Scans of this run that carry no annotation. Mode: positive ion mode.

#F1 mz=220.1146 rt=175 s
(84.9601,21),(106.0167,14),(118.9482,21),(136.9507,24),(148.0625,15),(161.0137,18),(176.9788,15),(179.0206,100),(196.0393,19),(200.0576,19)

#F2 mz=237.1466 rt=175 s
(109.1006,66),(117.0910,85),(139.0284,66),(152.9956,70),(176.0320,66),(177.0075,97),(193.0834,74),(196.1442,84),(197.0142,63),(216.1122,100)

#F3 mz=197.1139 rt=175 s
(114.1019,26),(135.9762,31),(136.0729,100),(139.1189,28),(154.0856,20),(160.0263,23),(161.1336,28),(178.0588,21),(179.0230,19),(179.1788,22)

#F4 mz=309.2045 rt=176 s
(81.0686,26),(171.0206,31),(197.1371,29),(255.0913,31),(257.1489,25),(265.0768,80),(266.0784,49),(267.1440,24),(283.0918,43),(307.1904,100)

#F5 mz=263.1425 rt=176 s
(84.9578,26),(158.0523,16),(161.0116,63),(163.0273,22),(179.0222,100),(180.0164,14),(181.0408,39),(200.0967,52),(203.0552,15),(263.1409,34)

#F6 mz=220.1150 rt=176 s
(98.9882,19),(136.9557,24),(143.0021,39),(148.0675,38),(152.9737,18),(161.0130,56),(174.1001,20),(176.9911,21),(179.0240,100),(179.1040,18)

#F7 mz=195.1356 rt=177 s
(125.0604,36),(133.0486,37),(136.0713,55),(149.1354,33),(154.0800,26),(155.0664,45),(155.1074,29),(177.0513,24),(187.9918,26),(195.1331,100)

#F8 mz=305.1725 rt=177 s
(191.0642,17),(193.1189,27),(223.1173,24),(247.0706,27),(265.0799,100),(269.1711,20),(271.1331,22),(271.1725,19),(283.0872,48),(305.1760,48)

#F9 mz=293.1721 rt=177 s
(149.0269,25),(149.0494,33),(181.1187,25),(191.0938,84),(200.0983,58),(249.0963,67),(251.0872,32),(263.1448,100),(272.1554,29),(293.1736,41)

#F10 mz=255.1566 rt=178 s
(113.0581,21),(133.0486,29),(141.0871,23),(167.0500,22),(171.0134,26),(192.1111,21),(195.1431,17),(204.0996,26),(219.0562,19),(255.1552,100)

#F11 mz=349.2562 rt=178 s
(119.0855,39),(136.1154,39),(223.1258,40),(239.1150,82),(261.0875,80),(265.0771,57),(272.9627,39),(307.2160,84),(347.1851,100),(349.2563,85)

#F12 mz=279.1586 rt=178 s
(80.9491,25),(149.0244,56),(177.0073,23),(187.0287,30),(203.0644,24),(213.0553,24),(221.0698,42),(243.1420,28),(255.0913,33),(279.1545,100)

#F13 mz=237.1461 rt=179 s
(121.0995,28),(137.1289,27),(139.0430,28),(141.1317,26),(165.0271,47),(195.0903,27),(203.1150,45),(205.0406,26),(217.0532,25),(237.1454,100)

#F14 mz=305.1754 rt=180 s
(189.1248,17),(223.0912,30),(225.8962,17),(237.0902,17),(265.0754,100),(269.1754,18),(269.2063,16),(283.0877,71),(289.1681,16),(305.1765,73)

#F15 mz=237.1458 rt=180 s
(148.9875,19),(163.1236,19),(169.0699,19),(178.1134,17),(189.1030,16),(201.1381,15),(203.1122,17),(219.1425,16),(219.2094,16),(237.1435,100)

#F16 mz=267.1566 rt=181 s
(84.9580,68),(95.0504,68),(111.0808,64),(132.0956,71),(160.0651,75),(189.1279,75),(225.0484,69),(225.0700,98),(248.0662,77),(249.1747,100)

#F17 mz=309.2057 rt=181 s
(84.9595,28),(175.1087,28),(193.0990,32),(240.0604,32),(265.0762,63),(266.0787,40),(267.0699,33),(283.0895,79),(307.2150,91),(309.2031,100)

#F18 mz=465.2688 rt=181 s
(157.1015,16),(181.0879,13),(207.1391,14),(325.1384,16),(327.2284,14),(332.8704,13),(348.8923,13),(367.1834,15),(382.9816,20),(465.2677,100)

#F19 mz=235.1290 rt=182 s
(95.0914,29),(121.0615,35),(122.0546,22),(139.1164,28),(157.1207,41),(192.9991,24),(193.0747,29),(195.0616,21),(219.1247,22),(235.1295,100)

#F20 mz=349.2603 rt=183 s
(191.0945,24),(235.1783,26),(239.1093,36),(239.1689,22),(241.1124,22),(305.1273,29),(307.2159,55),(308.2274,29),(347.1833,45),(349.2603,100)

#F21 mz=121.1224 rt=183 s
(79.0739,12),(84.9612,17),(88.0261,12),(103.1122,100),(121.1218,74)

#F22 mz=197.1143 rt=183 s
(121.0993,19),(136.0713,100),(139.1169,18),(155.0008,22),(161.1278,17),(167.9408,21),(180.1460,16),(181.1175,16),(181.1625,19),(197.1113,37)

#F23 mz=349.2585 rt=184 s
(171.0114,33),(223.0875,25),(223.1224,38),(239.1162,33),(265.1002,34),(269.1479,23),(307.2156,100),(308.2112,29),(347.1868,69),(349.2614,66)

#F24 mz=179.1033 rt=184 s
(84.9782,44),(89.0656,34),(124.0449,34),(137.0424,33),(139.0519,100),(143.0015,60),(152.9504,33),(157.0717,43),(163.0235,32),(179.1066,95)

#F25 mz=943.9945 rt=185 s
(213.0949,8),(299.1746,8),(323.9703,10),(413.2274,8),(457.4562,10),(643.9745,9),(797.6308,8),(878.6761,12),(910.0948,12),(943.9952,100)

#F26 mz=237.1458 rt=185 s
(95.0506,30),(149.9959,38),(163.0769,34),(175.0614,33),(195.0976,28),(196.0947,33),(197.1163,48),(201.1325,41),(219.1113,49),(237.1444,100)

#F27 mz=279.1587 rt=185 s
(149.0207,34),(149.0654,15),(153.0887,16),(197.1343,16),(209.0358,16),(219.1440,16),(219.1714,15),(221.1449,17),(245.1580,16),(279.1566,100)

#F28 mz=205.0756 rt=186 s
(84.9603,31),(137.1311,21),(138.9907,18),(143.0061,19),(154.0836,19),(163.0267,66),(163.1147,25),(165.0598,25),(181.0407,100),(187.1006,35)

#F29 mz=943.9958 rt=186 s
(489.6976,11),(572.7427,8),(725.1683,8),(811.1912,9),(813.1767,8),(841.3967,10),(882.8612,8),(930.0404,10),(939.4263,8),(943.9879,100)

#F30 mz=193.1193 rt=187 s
(115.0782,17),(117.0261,21),(121.9900,18),(132.9609,15),(133.0198,17),(157.0692,22),(157.1236,13),(164.9882,19),(182.1067,16),(193.1184,100)

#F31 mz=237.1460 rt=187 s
(134.9881,20),(139.1200,18),(176.0241,18),(195.1410,16),(197.1543,19),(201.1368,18),(201.1747,17),(209.0379,18),(219.0549,18),(237.1484,100)

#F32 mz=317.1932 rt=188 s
(149.0610,7),(231.0849,6),(234.0598,10),(247.1676,6),(275.1135,8),(277.0926,8),(291.1156,6),(299.1955,6),(315.1763,15),(317.1930,100)

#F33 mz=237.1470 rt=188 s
(91.0535,9),(136.9671,9),(176.9941,8),(177.0957,9),(195.1408,13),(199.1411,9),(203.1813,11),(204.0962,11),(231.0870,10),(237.1463,100)

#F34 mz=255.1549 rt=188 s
(105.0715,44),(121.0980,32),(151.1458,37),(192.1134,34),(237.1147,36),(237.1438,56),(237.1823,46),(239.1463,37),(248.0954,36),(255.1545,100)

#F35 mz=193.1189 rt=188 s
(93.0372,26),(129.0335,22),(131.0525,28),(135.0306,53),(157.1220,40),(160.0746,24),(171.0492,29),(174.0715,21),(177.1110,22),(193.1172,100)

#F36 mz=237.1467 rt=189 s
(151.0435,11),(164.9892,13),(166.0785,13),(195.0929,21),(205.0045,9),(207.0604,11),(219.0165,9),(219.1330,9),(221.1552,11),(237.1464,100)

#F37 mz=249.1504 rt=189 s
(109.0995,24),(136.0728,100),(143.0161,19),(154.0831,30),(191.1480,19),(209.0373,22),(215.1454,19),(218.1203,24),(239.0815,24),(249.1512,87)

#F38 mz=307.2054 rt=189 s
(193.1210,12),(195.1036,14),(223.1202,21),(228.2854,13),(239.1094,15),(265.0794,100),(283.0930,71),(289.1839,16),(305.1753,32),(305.2120,12)

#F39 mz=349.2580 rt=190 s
(99.0444,24),(171.0118,67),(171.0376,26),(235.1275,28),(239.1100,54),(247.1442,25),(288.0133,24),(307.2115,100),(333.1411,25),(349.2605,80)

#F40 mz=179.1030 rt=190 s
(84.9591,54),(87.0456,35),(89.0579,37),(97.0096,37),(99.0097,35),(102.9706,30),(157.0412,28),(161.0953,24),(163.0282,24),(179.1060,100)

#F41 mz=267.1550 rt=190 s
(87.0446,17),(175.1583,24),(181.0395,27),(188.0952,17),(218.1089,17),(220.0869,18),(225.0683,18),(249.1835,26),(251.2059,24),(267.1539,100)

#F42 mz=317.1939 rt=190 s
(123.1182,14),(139.0734,10),(178.0707,8),(197.0262,10),(213.1287,8),(223.0910,8),(223.1183,9),(275.1740,10),(315.1547,9),(317.1937,100)

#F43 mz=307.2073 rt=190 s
(117.0901,22),(153.0063,18),(223.1190,35),(229.0567,16),(247.0654,16),(255.0925,21),(265.0796,100),(276.1483,17),(283.0879,86),(305.1705,63)

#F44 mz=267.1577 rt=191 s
(108.9924,25),(162.9708,23),(181.0374,53),(182.0375,21),(185.9636,22),(245.0760,22),(249.1425,21),(251.1991,26),(255.1007,21),(267.1584,100)

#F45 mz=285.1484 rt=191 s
(174.9567,74),(200.0957,69),(206.1066,61),(209.0949,59),(242.0913,73),(249.1450,64),(255.0933,100),(264.1454,57),(265.0748,76),(269.2254,59)

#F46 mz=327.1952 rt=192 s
(175.0009,9),(193.0077,9),(241.1043,15),(243.0997,100),(244.1013,16),(261.1114,24),(265.0762,9),(283.0957,11),(283.1535,14),(285.1462,42)

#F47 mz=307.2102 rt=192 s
(101.0228,23),(171.0134,96),(239.1114,29),(247.0685,28),(247.1338,32),(255.1475,23),(265.0780,100),(283.0849,71),(291.1951,23),(305.1725,51)

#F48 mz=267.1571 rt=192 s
(95.0480,17),(114.0918,22),(119.0871,18),(163.0218,22),(167.1429,26),(181.0358,18),(208.1386,27),(247.0273,20),(249.1820,19),(267.1556,100)

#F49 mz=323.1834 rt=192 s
(180.9864,16),(209.1596,12),(223.0939,14),(265.0791,46),(271.1689,17),(283.0908,41),(287.1706,12),(321.1687,20),(321.2485,17),(323.1823,100)

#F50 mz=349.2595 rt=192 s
(171.0162,18),(223.1199,22),(224.1211,19),(240.1183,27),(307.2117,89),(308.2103,39),(309.1468,15),(309.2067,15),(347.1924,32),(349.2592,100)

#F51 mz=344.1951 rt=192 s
(140.0426,24),(191.0940,23),(200.0993,96),(219.0777,14),(249.2580,14),(255.0908,21),(261.0976,14),(263.1425,100),(282.1448,13),(302.0629,13)

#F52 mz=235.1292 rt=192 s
(136.0787,20),(139.0745,18),(148.0548,20),(181.1575,25),(183.0861,21),(193.0710,22),(201.1054,24),(201.1257,35),(219.0579,21),(235.1320,100)

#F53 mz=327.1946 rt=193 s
(225.0883,15),(241.1046,50),(243.1014,100),(244.1065,11),(261.1107,42),(265.0804,9),(283.1560,12),(285.1440,24),(309.1733,9),(325.1984,21)

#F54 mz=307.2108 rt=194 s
(193.1218,29),(223.1186,21),(223.1321,23),(237.0829,24),(247.0671,67),(265.0786,100),(283.0857,66),(284.0912,41),(305.1412,31),(305.1737,25)

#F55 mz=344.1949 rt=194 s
(131.0606,16),(168.0273,19),(191.0971,32),(199.0939,17),(200.0957,79),(201.1042,21),(229.0753,19),(256.1283,16),(263.1419,100),(265.1476,17)

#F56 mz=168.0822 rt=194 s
(96.0388,39),(105.0359,87),(105.0956,37),(114.0428,60),(116.0476,100),(126.0613,37),(133.0199,55),(151.0267,62),(151.1499,38),(157.0721,39)

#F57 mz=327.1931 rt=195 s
(138.9785,9),(225.0930,13),(241.1040,30),(243.1004,100),(244.1029,12),(261.1081,28),(283.0903,14),(283.1508,16),(285.1469,22),(325.2047,10)

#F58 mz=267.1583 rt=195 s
(97.0986,13),(137.0988,14),(158.0625,13),(170.1329,14),(189.0564,13),(237.0841,24),(251.1539,13),(251.2028,26),(256.1107,15),(267.1583,100)

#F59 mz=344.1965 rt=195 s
(158.0494,30),(180.0842,23),(181.1267,30),(191.0941,32),(200.0996,72),(201.0974,28),(209.1039,25),(263.1403,100),(264.1386,50),(325.2526,25)

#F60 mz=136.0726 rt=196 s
(84.9591,4),(96.0357,4),(105.0388,8),(117.0663,6),(134.0570,5),(136.0730,100)

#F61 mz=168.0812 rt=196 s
(93.0742,53),(96.0309,65),(97.1065,66),(105.0396,62),(106.0436,75),(109.1021,63),(116.0505,65),(133.0201,100),(151.1014,75),(151.1460,97)

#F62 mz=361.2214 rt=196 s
(81.0720,3),(202.9516,3),(230.1307,3),(248.0503,3),(249.1038,3),(249.1553,3),(285.1536,3),(319.1228,3),(359.2067,12),(361.2214,100)

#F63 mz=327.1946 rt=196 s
(175.0024,10),(241.1040,18),(242.0975,8),(243.1016,100),(244.1019,8),(261.1122,15),(267.0873,9),(285.1492,29),(309.2167,9),(325.2681,9)

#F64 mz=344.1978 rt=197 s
(146.0722,14),(155.1030,13),(191.0926,26),(200.1004,82),(253.1333,15),(263.1410,100),(264.1413,23),(272.1446,26),(301.0856,16),(309.2038,28)

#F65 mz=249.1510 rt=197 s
(93.0696,74),(116.9707,87),(141.0233,69),(144.9761,67),(165.0604,83),(171.1374,100),(197.1210,77),(201.1029,93),(209.0782,90),(219.1100,74)

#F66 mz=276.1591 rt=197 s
(137.1046,46),(157.1185,48),(173.0794,48),(193.0720,79),(198.9965,50),(213.0008,53),(216.0503,64),(234.0650,100),(237.0784,53),(240.1290,50)

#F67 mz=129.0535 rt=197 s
(83.0890,51),(85.0408,60),(96.0323,57),(102.0907,58),(113.0593,59),(129.0529,100)

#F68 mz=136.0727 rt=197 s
(75.0789,5),(81.0721,6),(93.0760,8),(103.0749,4),(105.0382,14),(118.0377,6),(125.0555,11),(136.0737,100)

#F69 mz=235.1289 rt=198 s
(95.0479,22),(114.0857,19),(126.0002,22),(142.0412,24),(183.0868,20),(193.0737,48),(203.0978,32),(217.1259,23),(217.9828,19),(235.1297,100)

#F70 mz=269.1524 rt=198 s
(114.0902,100),(137.0981,64),(167.0746,49),(173.1002,42),(211.1284,47),(232.2261,42),(251.1866,62),(252.1967,58),(255.0918,57),(267.1549,64)

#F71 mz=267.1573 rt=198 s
(137.1215,25),(177.0890,25),(181.0319,25),(181.0418,30),(201.0761,31),(238.0906,30),(245.2063,26),(249.0856,34),(251.2082,37),(267.1555,100)

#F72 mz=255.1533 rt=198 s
(121.1064,74),(131.0853,79),(145.1061,73),(152.0640,73),(185.1004,100),(204.1335,87),(236.9838,78),(237.0845,79),(237.1537,96),(237.1789,71)

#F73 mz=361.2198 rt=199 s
(115.0988,6),(185.0643,8),(301.1287,7),(313.1141,6),(318.1008,6),(319.1506,7),(327.3160,8),(341.2527,8),(359.0323,6),(361.2202,100)

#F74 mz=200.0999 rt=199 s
(121.1009,47),(130.0555,62),(139.9624,63),(157.0854,70),(163.1122,100),(171.1314,75),(181.1564,63),(183.1299,48),(183.1733,90),(185.1205,49)

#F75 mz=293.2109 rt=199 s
(115.1087,10),(131.0382,27),(191.0943,25),(200.0993,69),(230.1016,15),(233.0247,13),(263.1444,100),(264.1412,19),(291.1967,14),(293.2100,43)

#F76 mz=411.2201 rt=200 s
(198.9801,19),(216.9920,17),(249.1031,17),(265.0779,19),(283.0981,21),(369.1855,24),(370.1800,24),(406.2068,15),(409.1963,38),(411.2172,100)

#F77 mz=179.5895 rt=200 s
(84.9572,100),(95.0468,49),(95.0833,54),(97.0075,75),(122.0482,50),(133.0979,37),(148.0663,44),(150.0616,65),(158.0450,45),(163.0275,71)

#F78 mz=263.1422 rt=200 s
(145.0164,9),(158.0533,10),(161.0110,10),(162.0173,10),(163.0281,12),(179.0255,56),(181.0381,44),(200.0986,100),(221.0701,11),(263.1450,23)

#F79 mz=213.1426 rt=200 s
(95.0155,2),(129.0484,8),(137.0929,2),(145.0433,7),(165.1050,2),(171.1408,2),(179.0949,2),(195.1332,24),(197.1095,5),(213.1423,100)

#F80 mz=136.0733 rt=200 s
(106.0272,1),(133.0210,5),(136.0742,100)

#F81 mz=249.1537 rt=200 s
(109.0643,34),(135.1148,36),(136.0750,100),(162.1348,34),(167.1418,42),(207.1105,43),(209.0362,46),(209.1150,33),(231.1575,54),(239.0694,35)

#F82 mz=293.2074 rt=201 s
(107.0023,28),(158.0524,48),(191.0920,28),(200.1007,100),(201.1082,22),(255.0928,24),(263.1438,89),(264.1405,22),(291.1693,21),(293.2102,57)

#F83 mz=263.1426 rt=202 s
(84.9618,16),(158.0518,29),(161.0104,37),(173.0857,20),(179.0230,51),(181.0382,81),(191.0927,33),(200.0979,100),(201.1018,19),(255.0923,41)

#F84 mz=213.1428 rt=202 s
(99.0799,7),(114.0957,5),(129.0490,5),(138.1000,5),(145.0457,7),(153.0794,8),(177.0910,8),(179.1044,9),(195.1320,24),(213.1422,100)

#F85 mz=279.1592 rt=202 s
(136.0702,27),(142.9843,26),(176.9859,55),(177.0907,29),(195.1090,30),(226.1310,27),(237.0831,24),(244.1744,23),(258.1498,25),(279.1624,100)

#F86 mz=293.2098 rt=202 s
(140.0437,12),(149.0487,19),(158.0526,43),(173.0810,12),(182.0890,15),(191.0943,34),(200.0988,82),(263.1409,100),(264.1441,25),(293.2072,54)

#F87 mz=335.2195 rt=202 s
(191.0199,12),(200.1026,11),(206.0290,13),(223.0600,11),(223.0918,17),(223.1669,12),(255.1536,10),(319.1785,12),(333.2123,15),(335.2197,100)

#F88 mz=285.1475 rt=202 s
(200.1012,92),(237.0813,50),(241.0830,40),(243.1037,51),(249.2150,49),(251.2038,79),(263.1433,100),(267.0673,60),(267.1840,44),(285.1507,85)

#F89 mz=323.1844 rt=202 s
(219.0063,14),(219.1134,13),(241.1037,53),(247.0651,16),(265.0789,77),(283.0808,25),(286.1632,15),(305.1862,12),(321.1783,19),(323.1846,100)

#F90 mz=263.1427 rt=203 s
(84.9597,22),(143.0006,42),(158.0511,49),(179.0222,87),(181.0388,100),(191.0951,28),(199.0909,18),(200.1012,80),(201.1023,25),(221.0694,37)

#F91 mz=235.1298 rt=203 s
(121.0283,22),(123.1174,30),(133.0141,20),(139.1170,17),(144.0602,23),(191.0964,24),(193.1212,17),(201.1301,19),(217.1214,17),(235.1313,100)

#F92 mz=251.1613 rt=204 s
(117.0912,23),(157.0901,21),(171.0757,21),(172.0681,20),(191.0201,22),(215.1467,21),(217.1259,27),(232.1193,20),(235.1325,22),(251.1603,100)

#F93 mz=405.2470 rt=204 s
(180.9607,6),(285.0838,4),(291.1163,5),(301.0741,24),(302.0712,11),(303.0556,4),(305.1617,4),(313.0652,5),(343.1225,4),(405.2457,100)

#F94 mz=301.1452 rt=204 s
(99.0827,64),(133.9805,80),(156.9932,67),(218.1223,75),(220.1132,73),(234.1823,63),(241.0959,87),(247.1667,100),(267.1974,70),(299.1876,92)

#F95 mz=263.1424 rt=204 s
(149.0488,9),(158.0496,16),(161.0131,25),(163.0296,12),(179.0236,47),(181.0397,38),(191.0933,12),(200.0999,100),(201.1071,9),(227.1626,9)

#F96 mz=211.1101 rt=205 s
(95.0899,96),(134.9749,74),(139.0587,67),(148.0666,69),(149.0584,82),(149.0706,71),(157.0743,75),(175.0303,72),(195.1244,100),(195.1429,93)

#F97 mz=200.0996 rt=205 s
(98.9873,40),(99.0829,50),(106.0210,39),(109.0689,43),(133.0187,41),(163.1454,100),(181.1206,46),(181.1562,52),(182.1633,76),(186.9973,40)

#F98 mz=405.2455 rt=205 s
(180.9549,10),(239.1121,6),(291.1939,6),(301.0706,28),(303.0591,7),(343.1153,9),(351.2039,9),(363.1292,6),(371.2327,6),(405.2458,100)

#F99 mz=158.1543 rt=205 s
(80.0217,6),(83.0821,7),(85.0643,7),(96.0360,6),(97.0241,8),(102.0935,9),(108.0488,12),(131.9732,7),(139.1161,7),(158.1530,100)

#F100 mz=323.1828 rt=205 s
(201.1656,26),(209.1160,30),(241.1039,49),(265.0820,53),(283.0900,59),(283.1510,41),(305.1776,23),(321.1676,34),(321.2439,34),(323.1802,100)

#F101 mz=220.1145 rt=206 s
(84.9590,21),(139.0605,24),(141.1221,23),(148.0663,51),(157.0739,45),(161.0161,47),(172.1186,29),(179.0212,100),(179.0787,32),(200.0957,43)

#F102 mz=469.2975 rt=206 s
(162.9822,18),(214.9972,36),(283.1005,46),(284.0964,22),(299.0878,18),(367.1919,100),(368.1927,28),(409.2388,69),(410.2427,28),(427.2477,28)

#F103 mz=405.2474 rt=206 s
(225.0921,8),(251.1089,8),(291.1897,11),(301.0693,47),(302.0746,22),(321.1555,11),(343.1198,14),(351.2047,11),(403.2364,9),(405.2459,100)

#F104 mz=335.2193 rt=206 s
(123.1211,6),(177.0682,6),(197.1877,6),(219.1038,6),(256.1356,6),(259.1230,7),(293.0744,6),(333.2056,13),(333.2728,8),(335.2196,100)

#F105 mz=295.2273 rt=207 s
(140.0435,46),(158.0518,60),(173.0836,74),(182.0886,40),(191.0952,84),(200.0951,99),(201.0967,75),(263.1403,100),(264.1429,70),(293.1708,61)

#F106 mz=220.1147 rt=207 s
(139.0615,18),(143.0016,17),(148.0674,38),(161.0120,31),(168.0824,54),(169.0893,23),(176.9855,20),(179.0215,100),(200.1006,61),(220.1179,14)

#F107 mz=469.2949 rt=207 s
(199.0013,9),(214.9998,21),(283.0958,34),(299.0913,11),(367.1940,100),(368.1955,23),(385.1924,11),(409.2373,60),(410.2369,16),(427.2509,15)

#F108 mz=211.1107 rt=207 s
(112.0194,38),(130.0567,49),(133.0998,39),(154.0951,46),(157.0706,100),(158.9994,37),(168.0829,37),(169.0828,37),(193.1209,53),(200.0998,64)

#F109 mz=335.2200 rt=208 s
(86.0970,9),(150.0937,9),(223.1647,11),(230.0737,10),(242.1659,10),(277.1759,8),(319.2267,13),(333.1631,8),(333.2105,26),(335.2179,100)

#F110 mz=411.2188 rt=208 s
(237.0924,9),(247.0681,8),(255.0922,7),(267.0784,9),(283.0835,8),(302.1364,6),(369.1472,8),(369.1921,11),(409.2019,29),(411.2154,100)

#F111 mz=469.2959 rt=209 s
(214.9963,14),(247.0744,11),(283.0978,59),(284.0973,14),(367.1917,100),(368.1889,21),(369.1898,19),(385.2013,22),(409.2428,45),(410.2340,11)

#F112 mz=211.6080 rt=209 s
(95.0875,65),(99.0812,62),(149.0655,73),(157.0764,58),(158.0745,100),(163.0243,76),(163.0682,69),(169.1609,56),(193.1580,53),(195.1431,96)

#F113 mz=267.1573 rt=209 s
(95.0852,12),(114.0920,19),(161.1303,15),(181.0445,14),(183.0164,13),(205.0908,12),(209.0908,12),(249.1891,12),(265.1438,15),(267.1578,100)

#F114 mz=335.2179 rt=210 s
(113.0584,9),(166.9483,10),(170.9248,10),(214.1039,9),(221.1277,9),(234.9533,11),(253.0199,9),(293.0864,11),(301.1978,10),(335.2172,100)

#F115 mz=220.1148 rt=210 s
(84.9590,47),(136.9542,22),(148.0669,58),(157.0717,40),(161.0131,49),(168.0810,33),(169.0887,30),(179.0214,100),(180.0199,21),(200.0997,36)

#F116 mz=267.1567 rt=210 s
(96.0474,11),(114.0928,13),(141.0975,10),(165.0252,11),(181.0363,10),(207.1384,12),(209.1512,11),(251.1952,28),(265.1841,11),(267.1577,100)

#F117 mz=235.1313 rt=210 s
(97.0663,19),(104.9826,17),(137.0599,13),(161.1351,16),(193.0737,13),(194.1282,14),(200.0866,15),(204.0988,18),(229.0583,16),(235.1297,100)

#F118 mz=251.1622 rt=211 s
(101.0602,18),(125.0952,12),(163.0226,20),(172.0466,13),(175.1342,12),(180.0918,18),(211.1299,15),(214.0933,12),(220.1108,14),(251.1654,100)

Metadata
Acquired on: maXis
Method: C18 reverse phase, ESI positive, maXis
Run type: blank
Title: Shiseido skin samples
Repository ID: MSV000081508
